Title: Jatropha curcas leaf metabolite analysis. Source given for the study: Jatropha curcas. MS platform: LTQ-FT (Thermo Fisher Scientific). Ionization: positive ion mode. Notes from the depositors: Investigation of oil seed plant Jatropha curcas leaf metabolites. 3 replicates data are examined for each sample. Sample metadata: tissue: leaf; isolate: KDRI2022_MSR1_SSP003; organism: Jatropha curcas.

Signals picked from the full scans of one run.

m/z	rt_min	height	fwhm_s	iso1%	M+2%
532.128	6.76	3.6e3	8	-	-
451.081	6.76	2.8e3	6	-	-
529.108	6.78	1.9e4	8	-	-
340.066	6.78	1.2e4	5	38	-
247.038	6.78	8.2e3	25	-	-
501.077	6.78	6.2e3	10	-	-
253.071	6.78	6.1e3	10	-	-
324.064	6.78	5.9e3	12	-	-
461.088	6.78	5.6e3	10	-	-
278.061	6.78	4.2e3	6	-	-
823.328	6.78	4.2e3	10	-	-
378.070	6.78	3.3e3	6	-	-
305.136	6.78	3.0e3	15	-	-
439.106	6.81	1.9e4	10	-	-
561.098	6.81	1.5e4	8	-	-
436.098	6.81	1.2e4	7	-	-
553.596	6.81	1.1e4	24	-	-
452.093	6.81	7.3e3	10	-	-
381.036	6.81	5.7e3	22	-	-
612.209	6.81	5.5e3	8	-	-
610.212	6.81	5.5e3	10	-	-
545.067	6.81	5.4e3	12	-	-
647.135	6.81	4.3e3	6	-	-
810.439	6.81	3.8e3	32	82	-
405.459	6.81	3.8e3	8	-	-
405.196	6.81	3.1e3	30	-	-
247.043	6.84	1.6e4	8	-	-
811.921	6.84	1.3e4	62	-	-
469.354	6.84	1.1e4	24	-	-
304.641	6.84	9.3e3	12	-	-
266.233	6.84	8.8e3	75	-	-
746.293	6.84	7.1e3	10	58	-
540.613	6.84	6.3e3	24	-	-
575.078	6.84	5.2e3	10	-	-
405.208	6.84	4.4e3	18	-	-
269.066	6.84	3.7e3	15	-	-
483.066	6.84	3.6e3	12	-	-
810.339	6.84	3.1e3	14	-	-
391.285	6.84	3.0e3	33	-	-
612.291	6.84	2.9e3	19	-	-
